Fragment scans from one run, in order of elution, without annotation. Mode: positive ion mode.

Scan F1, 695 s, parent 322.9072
110.0709, 100 | 136.0751, 56 | 107.0495, 15
137.0788, 15 | 113.0692, 14 | 275.1214, 14
119.0513, 13 | 165.0577, 13 | 231.1231, 12
176.1152, 10 | 239.1121, 10 | 159.0692, 10
182.0803, 10 | 316.1499, 8 | 207.0869, 8
170.0932, 8 | 194.0393, 8 | 225.0975, 8
179.0904, 7 | 191.1261, 7 | 205.1104, 7
123.0411, 7 | 208.0651, 7 | 278.1232, 7
197.0986, 7 | 250.1259, 7 | 115.0851, 7
194.0885, 7

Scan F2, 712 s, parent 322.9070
110.0713, 100 | 136.0756, 69 | 267.1038, 27
225.0962, 19 | 247.1300, 19 | 119.0488, 17
175.0982, 17 | 249.1019, 16 | 182.0834, 15
165.0516, 15 | 113.0711, 15 | 248.1113, 14
114.0563, 13 | 231.1253, 13 | 123.0408, 12
152.0806, 12 | 321.1590, 12 | 194.0918, 12
115.0812, 10 | 179.0992, 9 | 274.7979, 9
114.0770, 8 | 193.1130, 8 | 108.0557, 8
117.0520, 8 | 120.0601, 8 | 165.0793, 8
185.0838, 8

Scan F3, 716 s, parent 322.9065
110.0705, 100 | 136.0743, 42 | 231.1230, 22
113.0702, 21 | 232.1216, 19 | 267.1089, 17
182.0798, 17 | 268.1124, 15 | 224.1119, 12
239.1100, 12 | 275.1258, 12 | 165.0534, 12
314.1383, 12 | 137.0786, 12 | 111.0780, 11
129.1008, 11 | 152.0766, 11 | 211.9835, 10
214.1228, 10 | 179.1012, 9 | 107.0475, 9
221.1200, 9 | 119.0578, 9 | 176.1236, 8
123.0596, 8 | 180.0816, 8 | 234.1430, 8
238.1618, 8

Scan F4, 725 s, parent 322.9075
110.0711, 100 | 136.0762, 46 | 129.1052, 22
182.0776, 20 | 245.1204, 19 | 194.0950, 19
225.0963, 19 | 113.0711, 17 | 221.1349, 16
231.1236, 16 | 123.0464, 15 | 179.0905, 14
250.0867, 14 | 165.0552, 13 | 258.0947, 12
267.1142, 12 | 264.1621, 11 | 121.0586, 10
201.1012, 10 | 314.1458, 10 | 213.1141, 9
113.0896, 9 | 170.0887, 8 | 173.1176, 8
177.1299, 8 | 190.0667, 8 | 235.1542, 8
301.1613, 8

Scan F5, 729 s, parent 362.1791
110.0701, 100 | 136.0754, 81 | 267.1070, 31
159.0781, 28 | 239.1083, 21 | 225.0973, 18
138.0661, 16 | 236.0820, 16 | 231.1243, 14
114.0542, 14 | 207.1113, 14 | 249.0936, 14
193.0949, 14 | 176.0783, 13 | 111.0745, 12
268.1058, 11 | 274.1360, 11 | 242.1236, 11
253.1601, 10 | 221.1037, 10 | 347.6548, 10
166.0653, 10 | 217.1177, 10 | 119.0510, 9
173.0497, 9 | 232.1337, 9 | 236.1148, 9
51.0591, 9

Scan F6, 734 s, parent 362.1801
110.0709, 100 | 136.0760, 46 | 239.1162, 24
278.1234, 17 | 247.1351, 16 | 113.0720, 14
159.0743, 14 | 193.0997, 12 | 267.1040, 12
252.1454, 10 | 221.0955, 10 | 258.1251, 10
122.0785, 9 | 249.0985, 9 | 261.1203, 9
289.0374, 9 | 105.0696, 9 | 141.0666, 9
233.0945, 9 | 355.6703, 9 | 146.0546, 8
276.1272, 8 | 203.1333, 8 | 235.0809, 8
250.1325, 8 | 299.1460, 8 | 93.0414, 8
93.0654, 8

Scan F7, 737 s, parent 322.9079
110.0709, 100 | 136.0760, 38 | 231.1223, 26
129.1000, 20 | 182.0848, 17 | 225.1018, 17
267.1093, 17 | 197.1082, 16 | 239.1145, 16
242.1195, 16 | 221.1387, 15 | 179.0845, 15
113.0734, 15 | 176.1243, 11 | 155.0935, 10
112.0812, 9 | 149.1026, 9 | 156.0731, 9
205.1018, 9 | 168.0825, 9 | 194.0507, 9
236.1154, 9 | 138.0693, 8 | 222.0848, 8
275.1264, 8 | 93.0463, 8 | 97.0741, 8
137.0786, 8

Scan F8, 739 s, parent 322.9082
110.0717, 100 | 136.0757, 26 | 239.1089, 23
231.1265, 18 | 165.0527, 17 | 193.0986, 15
113.0676, 13 | 130.1033, 12 | 119.0496, 12
197.1037, 12 | 138.0672, 11 | 207.0900, 11
225.1029, 11 | 182.0823, 11 | 202.1069, 11
234.1003, 10 | 157.1093, 9 | 155.0800, 9
267.1093, 9 | 194.1002, 8 | 303.1482, 8
165.0802, 8 | 183.0364, 8 | 68.9572, 8
141.0949, 8 | 145.9609, 8 | 217.1087, 8
221.0953, 8

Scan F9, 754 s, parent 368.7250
129.1026, 100 | 226.1556, 62 | 110.0712, 53
244.1656, 51 | 130.1074, 28 | 227.1571, 25
159.0776, 17 | 115.0869, 17 | 131.0811, 16
130.0891, 15 | 141.1017, 15 | 227.1033, 14
209.1266, 14 | 120.0807, 14 | 224.1387, 13
323.2047, 13 | 136.0748, 12 | 337.1884, 11
245.1671, 11 | 208.1425, 10 | 156.0791, 10
181.1005, 10 | 195.0824, 10 | 254.1612, 10
199.1063, 10 | 155.1163, 10 | 130.0517, 9
287.1699, 9

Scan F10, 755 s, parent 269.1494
110.0708, 100 | 120.0805, 99 | 136.0751, 83
129.1022, 68 | 138.0668, 43 | 124.0687, 23
111.0750, 15 | 258.1000, 15 | 116.0705, 15
119.0508, 15 | 195.0898, 14 | 167.0888, 13
102.0606, 13 | 103.0541, 12 | 234.1110, 12
193.0955, 12 | 202.1104, 11 | 247.1269, 11
93.0437, 10 | 166.0868, 9 | 127.0859, 9
191.1216, 9 | 209.1283, 8 | 149.0785, 8
122.0723, 7 | 162.0622, 7 | 112.0859, 7
169.1320, 7

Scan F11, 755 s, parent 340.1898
110.0713, 100 | 136.0742, 31 | 273.1346, 31
112.0866, 21 | 209.0926, 20 | 120.0807, 20
111.0733, 18 | 301.1345, 18 | 129.1024, 17
268.1257, 14 | 154.0445, 13 | 256.1074, 13
137.0772, 12 | 228.1040, 12 | 284.1574, 12
240.1385, 12 | 250.1185, 11 | 141.1012, 10
199.1157, 10 | 102.0692, 10 | 322.1830, 10
107.0784, 9 | 116.0540, 9 | 144.0805, 9
302.1318, 9 | 231.0988, 9 | 201.0872, 8
277.1632, 8

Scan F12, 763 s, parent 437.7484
155.0823, 100 | 127.0856, 94 | 380.2291, 28
360.6996, 22 | 244.1288, 21 | 361.2100, 19
156.0811, 16 | 226.1497, 14 | 244.1671, 13
110.0709, 13 | 129.1016, 13 | 252.1329, 13
283.1777, 13 | 323.2123, 13 | 187.1384, 12
221.0994, 12 | 349.1840, 12 | 126.0531, 11
130.0596, 11 | 187.1125, 11 | 116.0703, 11
186.1200, 11 | 398.2314, 11 | 429.2334, 11
130.1061, 11 | 428.2529, 10 | 136.0795, 10
427.8670, 10

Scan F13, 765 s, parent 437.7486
127.0861, 100 | 155.0812, 96 | 252.1341, 26
312.1862, 26 | 360.7034, 24 | 136.0747, 24
128.0867, 24 | 380.2316, 23 | 156.0839, 22
229.1533, 19 | 131.0813, 19 | 283.1755, 19
244.1300, 16 | 129.1009, 13 | 245.1421, 13
147.1121, 12 | 224.1409, 12 | 349.1883, 12
110.0676, 11 | 120.0806, 11 | 381.2300, 11
254.1488, 11 | 167.1156, 11 | 261.1076, 11
195.1099, 10 | 243.1613, 10 | 184.9837, 10
349.1614, 10

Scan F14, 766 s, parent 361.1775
110.0716, 100 | 129.1022, 68 | 244.1645, 59
120.0814, 51 | 213.0858, 41 | 147.1146, 36
185.0917, 35 | 201.1228, 33 | 116.0709, 23
131.0812, 23 | 231.1200, 22 | 245.1725, 21
284.1244, 21 | 133.0618, 18 | 183.1146, 18
186.1237, 18 | 311.1417, 18 | 155.0900, 17
181.1329, 17 | 143.1190, 16 | 173.0536, 16
169.1048, 16 | 102.0572, 15 | 111.0746, 15
130.1041, 15 | 240.1386, 15 | 348.1989, 14
276.1458, 14

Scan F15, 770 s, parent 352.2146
110.0703, 100 | 129.1018, 53 | 115.0860, 42
266.1255, 34 | 130.0861, 33 | 155.0946, 26
120.0822, 24 | 147.1129, 22 | 245.1303, 20
239.1515, 19 | 234.1701, 18 | 167.0863, 17
261.1582, 16 | 287.1693, 15 | 240.1340, 15
111.0722, 14 | 217.1314, 14 | 165.0546, 12
246.1281, 12 | 241.8316, 11 | 215.1036, 11
231.1436, 11 | 267.1297, 11 | 157.1006, 10
255.0390, 10 | 256.1256, 10 | 313.6852, 10
162.1277, 10

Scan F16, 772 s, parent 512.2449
116.0701, 100 | 110.0714, 31 | 267.1070, 22
325.1817, 15 | 159.0767, 14 | 268.1644, 12
212.1282, 10 | 269.1718, 9 | 231.1378, 8
266.1637, 8 | 492.7785, 8 | 62.9019, 8
239.1129, 8 | 296.1756, 8 | 439.1577, 8
102.0538, 7 | 355.1867, 7 | 504.1997, 7
240.1752, 7 | 302.1314, 7 | 368.2542, 7
457.2444, 7 | 180.0176, 7 | 202.1185, 7
240.1189, 7 | 309.0860, 7 | 341.1766, 7
199.1083, 7

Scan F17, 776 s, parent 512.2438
116.0704, 100 | 110.0705, 34 | 267.1080, 19
439.1554, 14 | 117.0741, 12 | 155.0875, 11
129.1033, 11 | 244.1364, 11 | 245.0796, 11
320.1799, 11 | 510.2621, 10 | 239.1145, 10
322.1872, 9 | 138.0658, 9 | 256.1341, 9
266.1614, 8 | 45.9136, 8 | 186.1345, 8
249.0983, 8 | 172.1133, 7 | 349.7110, 7
265.9322, 7 | 330.1751, 7 | 396.6833, 7
103.0011, 7 | 313.7098, 7 | 314.6719, 7
404.7104, 7

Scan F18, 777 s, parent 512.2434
116.0704, 100 | 110.0704, 39 | 267.1082, 26
209.1055, 21 | 117.0735, 21 | 268.1662, 17
156.0731, 16 | 169.0556, 14 | 167.0876, 13
159.0792, 12 | 244.1240, 12 | 155.0829, 12
254.1572, 11 | 455.1000, 10 | 460.1313, 10
295.1192, 10 | 298.1003, 10 | 377.1972, 10
287.0902, 10 | 265.9420, 9 | 343.6808, 9
373.8685, 9 | 410.6758, 9 | 448.1918, 9
413.2059, 9 | 130.0867, 9 | 147.1088, 9
225.1141, 9

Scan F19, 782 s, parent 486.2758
155.0813, 100 | 127.0868, 89 | 409.2295, 37
252.1333, 19 | 156.0827, 18 | 244.1293, 15
312.6826, 15 | 120.0797, 15 | 409.7365, 14
129.1030, 14 | 215.1329, 14 | 128.0919, 13
410.2409, 12 | 253.1305, 11 | 195.1119, 11
312.1800, 10 | 294.1823, 10 | 380.2328, 10
381.2307, 10 | 313.1785, 10 | 283.1694, 9
110.0751, 9 | 477.2858, 9 | 118.0867, 9
166.0918, 8 | 374.6801, 8 | 141.9180, 7
196.1093, 7

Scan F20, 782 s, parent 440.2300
173.0919, 100 | 116.0698, 60 | 440.2247, 55
129.1004, 41 | 268.1404, 37 | 240.1453, 25
174.0957, 22 | 136.0738, 19 | 209.0904, 17
110.0708, 15 | 112.0883, 14 | 226.1159, 14
152.0766, 12 | 113.0697, 12 | 225.1001, 11
165.1007, 11 | 213.0907, 11 | 115.0865, 10
269.1271, 10 | 170.0575, 10 | 127.0861, 9
263.1245, 9 | 280.1406, 9 | 210.0984, 9
234.9985, 9 | 140.0860, 8 | 312.1648, 8
139.0924, 8

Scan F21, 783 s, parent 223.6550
130.0860, 100 | 129.1025, 75 | 147.1126, 69
173.1299, 44 | 185.1633, 19 | 117.9765, 15
120.0798, 14 | 128.1045, 13 | 159.0968, 13
148.1163, 10 | 116.9704, 9 | 116.0710, 9
121.9812, 9 | 156.1365, 9 | 113.0219, 8
111.0924, 8 | 142.0388, 8 | 165.1390, 8
49.9162, 8 | 97.9674, 8 | 101.1072, 8
127.9729, 8 | 129.9190, 7 | 163.9251, 7
191.0985, 7 | 197.1048, 7 | 98.9607, 7
99.9693, 7

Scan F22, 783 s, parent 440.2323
173.0920, 100 | 440.2275, 86 | 268.1406, 53
116.0701, 49 | 209.0923, 37 | 251.1147, 27
240.1463, 27 | 129.1022, 24 | 297.1661, 21
115.0853, 19 | 112.0884, 19 | 343.1717, 15
110.0700, 15 | 312.1616, 15 | 127.0884, 13
217.1029, 12 | 152.0785, 12 | 136.0744, 11
275.1275, 11 | 147.1041, 10 | 169.1083, 10
208.1116, 10 | 170.1016, 9 | 308.1356, 9
325.1646, 9 | 120.0827, 9 | 101.0772, 8
176.1046, 8

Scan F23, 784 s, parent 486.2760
155.0813, 100 | 127.0874, 53 | 252.1330, 21
349.1851, 20 | 156.0816, 15 | 244.1281, 12
409.2275, 12 | 195.1116, 8 | 129.1035, 8
110.0729, 7 | 224.1391, 7 | 126.0573, 7
128.0895, 7 | 147.1104, 7 | 113.0674, 6
292.1600, 6 | 253.1423, 6 | 410.2309, 6
486.2764, 6 | 136.0632, 6 | 115.0891, 5
347.1714, 5 | 430.2512, 5 | 477.2852, 5
306.9924, 4 | 434.1654, 4 | 182.0372, 4
119.8693, 4

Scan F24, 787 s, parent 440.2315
173.0918, 100 | 440.2249, 69 | 268.1400, 56
116.0709, 52 | 251.1092, 25 | 240.1423, 23
233.1025, 20 | 112.0852, 19 | 297.1675, 18
129.0997, 16 | 312.1666, 15 | 174.0946, 13
325.1606, 13 | 181.0994, 13 | 136.0752, 12
343.1755, 12 | 209.0949, 12 | 223.1159, 11
225.0932, 11 | 113.0722, 10 | 226.1166, 10
227.1022, 10 | 102.0530, 9 | 208.1051, 9
110.0708, 9 | 129.0661, 9 | 225.1141, 9
195.1166, 8

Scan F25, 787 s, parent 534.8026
155.0794, 100 | 252.1336, 54 | 127.0878, 33
458.2620, 29 | 116.0704, 24 | 244.1317, 23
533.2994, 19 | 333.2175, 17 | 409.2359, 17
219.1377, 16 | 129.1040, 16 | 199.1098, 16
458.7607, 16 | 533.2331, 15 | 224.1359, 14
361.2087, 13 | 95.0068, 12 | 409.7175, 12
349.1914, 11 | 361.6736, 11 | 476.7795, 11
166.0850, 11 | 253.1368, 11 | 315.2119, 11
201.1231, 10 | 320.1445, 10 | 360.7151, 10
117.0670, 10

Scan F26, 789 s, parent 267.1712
129.1024, 100 | 173.1278, 77 | 120.0813, 60
234.1452, 58 | 130.0852, 46 | 147.1130, 46
156.0740, 25 | 159.1132, 15 | 185.1641, 14
143.1214, 14 | 169.0970, 13 | 148.1181, 13
166.0827, 13 | 121.0848, 12 | 217.1183, 12
128.1072, 12 | 198.1280, 11 | 100.0752, 11
201.1163, 11 | 235.1524, 11 | 244.1264, 11
199.1029, 9 | 110.0733, 8 | 131.0896, 8
131.1160, 8 | 253.1726, 8 | 66.9269, 7
182.1044, 7

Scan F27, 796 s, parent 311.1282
136.0759, 100 | 165.0523, 24 | 110.0710, 18
147.0441, 16 | 120.0783, 11 | 123.0446, 11
129.1021, 10 | 202.0947, 9 | 121.0629, 8
183.0876, 8 | 262.1494, 8 | 112.0864, 8
182.0825, 8 | 158.0662, 7 | 213.2126, 7
132.0442, 6 | 160.0738, 6 | 93.0405, 6
124.0429, 6 | 129.0700, 6 | 145.0616, 6
283.1224, 6 | 293.2029, 6 | 101.0623, 6
116.0753, 6 | 125.0347, 6 | 148.0291, 6
195.0738, 6

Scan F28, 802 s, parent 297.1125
136.0755, 100 | 146.0611, 66 | 123.0436, 63
165.0568, 62 | 119.0480, 34 | 147.0424, 29
110.0681, 26 | 129.1010, 24 | 107.0507, 24
166.0736, 18 | 188.0800, 18 | 137.0776, 17
120.0514, 17 | 182.0883, 17 | 95.0497, 16
120.0820, 13 | 170.0606, 13 | 265.1906, 12
173.1333, 10 | 91.0511, 10 | 102.0531, 10
118.0675, 10 | 113.0663, 10 | 120.0672, 10
135.0697, 10 | 157.0073, 10 | 163.1015, 10
177.0822, 10

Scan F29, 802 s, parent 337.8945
129.1017, 100 | 283.1738, 21 | 127.0875, 18
156.0820, 17 | 205.0962, 16 | 210.1590, 14
268.1288, 14 | 176.1231, 12 | 313.2526, 12
240.1339, 12 | 269.1208, 12 | 223.1083, 12
279.1490, 12 | 297.2360, 12 | 298.6754, 12
149.1197, 11 | 186.1259, 11 | 252.1740, 11
68.9474, 10 | 152.1478, 10 | 155.1222, 10
234.1643, 10 | 85.0816, 10 | 147.1131, 10
177.0372, 10 | 206.0711, 10 | 258.1463, 10
120.0826, 9

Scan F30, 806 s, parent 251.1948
129.1019, 100 | 147.1143, 19 | 241.1273, 19
130.0858, 13 | 223.1224, 13 | 130.1060, 13
242.1937, 10 | 158.0903, 10 | 156.0079, 9
249.1598, 9 | 197.1626, 8 | 225.1574, 8
147.0824, 7 | 110.0683, 7 | 157.0944, 7
112.0887, 7 | 175.1155, 7 | 144.0625, 6
166.0873, 6 | 138.1303, 5 | 146.1051, 5
150.0596, 5 | 126.9673, 5 | 141.1043, 5
176.1441, 5 | 181.1665, 5 | 102.0892, 5
176.0782, 5

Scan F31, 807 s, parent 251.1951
129.1026, 100 | 130.0843, 21 | 241.1283, 17
175.1175, 16 | 243.1685, 16 | 147.1106, 12
127.0869, 11 | 242.1882, 11 | 147.0768, 10
130.1068, 10 | 108.0441, 9 | 120.0813, 9
223.1150, 9 | 197.1636, 9 | 156.0108, 9
160.0939, 8 | 175.8461, 8 | 121.0782, 7
157.1119, 7 | 155.0800, 7 | 159.1193, 7
208.1338, 7 | 210.1292, 7 | 93.0597, 6
131.1108, 6 | 136.0817, 6 | 183.0660, 6
228.1791, 6

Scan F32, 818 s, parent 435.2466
203.1021, 100 | 231.0973, 86 | 325.1886, 36
129.1029, 31 | 185.0925, 24 | 140.0705, 22
244.1648, 22 | 313.1866, 19 | 204.1049, 18
187.0700, 16 | 396.2204, 15 | 147.1129, 14
101.0714, 13 | 201.0860, 13 | 201.1203, 12
141.1034, 12 | 358.2132, 12 | 267.1123, 12
282.1802, 12 | 186.0827, 11 | 215.1426, 11
296.1534, 11 | 120.0779, 10 | 284.1241, 10
191.1016, 10 | 110.0728, 9 | 232.1003, 9
302.1305, 9

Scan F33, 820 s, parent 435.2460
203.1027, 100 | 231.0967, 91 | 244.1658, 27
302.1357, 27 | 325.1856, 27 | 204.1039, 26
140.0714, 24 | 136.0770, 23 | 232.1052, 17
143.1190, 16 | 185.0955, 16 | 245.0791, 16
313.1868, 15 | 129.1030, 14 | 186.0925, 14
354.1605, 14 | 110.0727, 14 | 113.0708, 14
282.1824, 13 | 215.1341, 13 | 159.0774, 13
168.0676, 13 | 213.0909, 13 | 396.2273, 12
101.0690, 11 | 119.0851, 11 | 155.0829, 11
341.1797, 11

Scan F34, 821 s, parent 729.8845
244.1292, 100 | 331.1631, 36 | 252.1315, 18
245.1329, 14 | 157.0962, 12 | 283.1356, 12
155.0817, 11 | 504.2453, 10 | 332.1602, 10
186.0960, 9 | 508.9265, 9 | 283.1755, 8
336.1893, 8 | 357.1819, 8 | 177.0837, 8
185.0890, 7 | 127.0890, 7 | 147.0743, 7
227.1038, 7 | 349.1780, 7 | 472.2464, 7
380.2322, 6 | 197.1012, 6 | 569.2829, 6
603.3215, 6 | 116.0723, 6 | 226.1193, 6
516.2383, 6

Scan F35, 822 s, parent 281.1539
136.0750, 100 | 119.0492, 40 | 120.0805, 21
118.0625, 13 | 123.0454, 13 | 129.0993, 11
91.0513, 10 | 116.0755, 9 | 130.0892, 9
156.1052, 9 | 182.0671, 9 | 244.0169, 9
131.0922, 9 | 165.0559, 9 | 106.0502, 8
147.0461, 8 | 149.0009, 8 | 203.0090, 8
209.0186, 8 | 98.0581, 8 | 174.0031, 8
174.1264, 8 | 197.0703, 8 | 115.0508, 7
137.0795, 7 | 166.0552, 7 | 219.9128, 7
122.0341, 7

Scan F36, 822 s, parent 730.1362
244.1295, 100 | 245.1319, 38 | 331.1593, 29
155.0823, 19 | 283.1361, 17 | 226.1168, 13
127.0867, 12 | 504.5813, 11 | 541.9534, 11
471.9197, 10 | 537.2565, 10 | 252.1356, 10
185.0914, 9 | 147.0738, 9 | 477.2480, 9
332.1549, 7 | 157.0956, 7 | 240.1440, 6
347.6811, 6 | 349.1859, 6 | 509.5899, 6
559.6135, 6 | 574.3026, 6 | 354.1577, 6
368.6823, 6 | 424.2172, 6 | 676.9661, 6
351.7187, 6

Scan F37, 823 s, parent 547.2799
173.1281, 100 | 329.1441, 55 | 101.0712, 40
241.0827, 34 | 201.1220, 33 | 329.1829, 30
230.1130, 24 | 258.1095, 21 | 201.0870, 21
218.1491, 14 | 242.1490, 14 | 110.0719, 12
312.1224, 10 | 347.1579, 10 | 240.0970, 9
129.0663, 9 | 330.1338, 9 | 330.1856, 8
213.0869, 7 | 266.1198, 6 | 354.1640, 6
348.1690, 6 | 202.0858, 6 | 129.1002, 6
174.1407, 6 | 458.2339, 6 | 243.0890, 5
314.1205, 5

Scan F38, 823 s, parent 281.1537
136.0749, 100 | 119.0490, 31 | 137.0781, 28
120.0795, 23 | 109.0709, 12 | 110.0728, 11
91.0512, 10 | 181.0704, 9 | 120.0497, 8
174.0424, 8 | 136.1121, 8 | 241.0629, 8
116.0684, 7 | 143.0869, 7 | 141.1069, 7
102.0772, 7 | 158.9942, 7 | 99.0607, 6
117.0650, 6 | 124.0511, 6 | 137.0414, 6
147.0451, 6 | 183.0851, 6 | 184.0144, 6
101.0674, 6 | 103.0547, 6 | 107.0485, 6
168.0620, 6

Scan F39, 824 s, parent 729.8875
244.1282, 100 | 155.0814, 51 | 331.1622, 22
185.0897, 16 | 466.2392, 16 | 157.0942, 14
147.0764, 13 | 226.1192, 12 | 536.6142, 12
127.0853, 9 | 283.1416, 9 | 252.1326, 8
465.7486, 8 | 129.1015, 8 | 311.1521, 8
126.9630, 8 | 297.8687, 8 | 361.1887, 8
385.1199, 8 | 466.9078, 8 | 484.2535, 8
573.3165, 8 | 584.6398, 8 | 126.0551, 7
243.1045, 7 | 286.1684, 7 | 353.1816, 7
380.2255, 7

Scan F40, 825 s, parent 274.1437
173.1288, 100 | 129.1042, 36 | 129.0662, 28
201.0859, 25 | 201.1251, 23 | 101.0698, 22
187.0773, 19 | 176.1100, 19 | 174.1384, 17
184.1061, 17 | 167.0774, 16 | 157.1305, 16
113.0719, 15 | 146.0860, 14 | 241.0808, 14
239.1313, 13 | 128.1101, 12 | 193.0938, 11
98.0600, 11 | 209.0472, 11 | 147.1120, 11
155.1183, 11 | 225.1099, 11 | 240.1385, 11
130.0892, 10 | 132.1060, 10 | 166.0500, 10
214.1574, 10

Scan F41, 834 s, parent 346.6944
201.1228, 100 | 303.1444, 31 | 129.1007, 22
183.1100, 20 | 118.0841, 16 | 155.0804, 15
229.1210, 13 | 231.0936, 13 | 136.0722, 12
247.1146, 11 | 256.1400, 11 | 120.0822, 11
202.1244, 11 | 159.0766, 10 | 173.0860, 10
228.1699, 10 | 249.1675, 9 | 258.0993, 9
226.1383, 9 | 129.0642, 9 | 228.1306, 8
177.1005, 8 | 270.1048, 8 | 138.0671, 8
244.0939, 8 | 257.0846, 8 | 133.0650, 7
217.1349, 7

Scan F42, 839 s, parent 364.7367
129.1015, 100 | 141.0998, 23 | 157.1309, 21
197.1640, 19 | 337.2478, 16 | 199.1838, 15
327.2690, 14 | 184.1110, 14 | 346.6884, 14
130.1115, 14 | 283.1320, 13 | 136.0747, 13
128.1055, 12 | 251.1485, 12 | 152.1402, 11
252.1633, 11 | 286.1643, 11 | 112.0894, 10
131.1181, 10 | 242.1869, 10 | 269.1215, 10
178.0913, 9 | 234.1487, 9 | 293.2287, 9
227.1032, 9 | 349.1967, 9 | 353.2567, 9
120.0830, 8

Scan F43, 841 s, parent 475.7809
129.1018, 100 | 136.0752, 52 | 321.1756, 37
147.1125, 18 | 292.1627, 18 | 234.1458, 18
391.2354, 16 | 235.1453, 15 | 402.6967, 15
197.1628, 12 | 110.0717, 12 | 137.0768, 11
200.1735, 11 | 225.0603, 11 | 285.1597, 10
207.0709, 10 | 130.0865, 9 | 186.1236, 9
236.1426, 9 | 211.1351, 9 | 116.0736, 8
368.1852, 8 | 469.3156, 8 | 220.1069, 8
423.7187, 8 | 157.1017, 8 | 243.1474, 8
173.0886, 8

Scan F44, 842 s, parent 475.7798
129.1012, 100 | 136.0753, 42 | 110.0713, 20
235.1422, 20 | 292.1649, 18 | 263.1383, 16
321.1746, 14 | 234.1445, 14 | 147.1107, 13
273.1488, 13 | 402.7059, 12 | 211.1447, 11
183.1462, 10 | 213.0883, 9 | 392.2346, 9
260.1604, 9 | 185.1674, 9 | 343.2053, 9
350.1498, 9 | 143.1141, 8 | 201.1275, 8
236.1535, 8 | 275.1378, 8 | 144.1386, 8
173.0912, 8 | 373.2226, 8 | 184.0275, 7
341.1826, 7

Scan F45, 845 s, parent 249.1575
129.1016, 100 | 141.1034, 34 | 201.1184, 24
113.1070, 17 | 130.0847, 17 | 110.0230, 16
249.1567, 16 | 139.0859, 16 | 111.0961, 14
157.0998, 14 | 155.1244, 12 | 240.1325, 12
130.1050, 11 | 132.1029, 11 | 167.0657, 10
241.1308, 10 | 101.1051, 9 | 146.0617, 9
209.0985, 9 | 135.0885, 9 | 166.0827, 9
97.0555, 9 | 111.0248, 9 | 128.0718, 9
177.1428, 9 | 202.1087, 9 | 219.1552, 9
242.1842, 9

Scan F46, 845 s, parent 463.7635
215.1378, 100 | 201.1283, 35 | 216.1388, 26
313.1853, 25 | 235.0906, 22 | 344.1376, 15
129.1024, 12 | 229.1170, 12 | 199.0704, 12
231.0943, 12 | 136.0772, 10 | 226.0875, 10
100.0742, 10 | 101.0732, 10 | 110.0716, 10
182.0756, 10 | 317.1773, 10 | 121.0672, 9
355.1414, 9 | 369.7013, 9 | 137.0505, 8
198.0786, 8 | 337.1403, 8 | 357.1958, 8
412.6562, 8 | 341.2633, 8 | 409.1741, 8
445.1786, 8

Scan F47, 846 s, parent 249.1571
129.1013, 100 | 141.1047, 26 | 166.0864, 23
240.1333, 20 | 113.1074, 17 | 124.0384, 14
249.1554, 13 | 110.0221, 12 | 96.0795, 11
98.0229, 11 | 130.1038, 11 | 213.1222, 11
201.1290, 11 | 155.1219, 10 | 110.0747, 10
112.0742, 9 | 132.1022, 9 | 243.1692, 9
133.1085, 9 | 139.0864, 9 | 120.0804, 8
197.1664, 8 | 207.1510, 8 | 219.1551, 8
225.1659, 7 | 137.0481, 7 | 208.9605, 7
234.1305, 7

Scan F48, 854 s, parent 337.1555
120.0806, 100 | 177.1017, 17 | 121.0822, 12
129.1017, 10 | 159.0877, 7 | 110.0713, 6
103.0546, 5 | 172.0544, 5 | 136.0747, 4
95.0998, 4 | 125.0635, 4 | 101.1112, 4
167.1162, 4 | 187.1395, 4 | 301.6822, 4
95.0589, 4 | 129.0186, 4 | 138.0625, 4
201.0924, 4 | 217.0383, 4 | 205.1063, 3
221.1139, 3 | 140.1095, 3 | 157.0645, 3
221.0578, 3 | 102.0369, 3 | 116.0517, 3
119.9955, 3

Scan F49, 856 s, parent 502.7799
189.1229, 100 | 173.0907, 54 | 400.2144, 37
118.0864, 33 | 399.7089, 31 | 408.7097, 31
358.1876, 24 | 127.0881, 24 | 290.1686, 23
143.1173, 21 | 421.2291, 21 | 349.1878, 19
116.0698, 18 | 187.1086, 18 | 412.7208, 17
207.1124, 16 | 115.0872, 15 | 129.0995, 15
409.2174, 15 | 391.1962, 15 | 171.1107, 13
385.7258, 13 | 272.1591, 13 | 502.7851, 13
390.7051, 12 | 190.1261, 12 | 365.6754, 12
120.0810, 12

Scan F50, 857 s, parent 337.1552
120.0805, 100 | 129.1037, 34 | 177.1009, 24
121.0827, 17 | 110.0693, 16 | 130.0876, 14
215.1415, 13 | 195.0752, 12 | 167.0965, 12
200.1040, 9 | 150.0921, 8 | 258.0418, 8
292.1109, 8 | 100.1140, 7 | 119.0859, 7
163.0352, 7 | 207.1109, 7 | 284.1132, 7
112.0747, 7 | 133.0601, 7 | 247.8199, 7
265.1158, 7 | 93.0462, 7 | 179.8814, 7
181.0914, 7 | 192.9995, 7 | 232.1028, 7
273.1686, 7

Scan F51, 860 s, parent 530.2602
263.1377, 100 | 264.1401, 21 | 110.0718, 13
239.1119, 10 | 265.1408, 10 | 267.1100, 10
155.0884, 9 | 129.1037, 9 | 121.0830, 8
410.2114, 8 | 166.0471, 8 | 215.1415, 8
120.0785, 7 | 268.1071, 6 | 515.2598, 6
407.2099, 5 | 375.8660, 5 | 516.9303, 5
222.0875, 5 | 311.9796, 5 | 313.2003, 5
411.2023, 5 | 469.5569, 5 | 514.2518, 5
528.7374, 5 | 188.0653, 5 | 277.1220, 5
327.1744, 5

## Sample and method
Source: Homo sapiens
Mass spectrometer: maXis
Run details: material: sputum; clinical group: cystic fibrosis; method: maXis instrument, HPLC
Data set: CF sputum HPLC CF v non-CF maxis
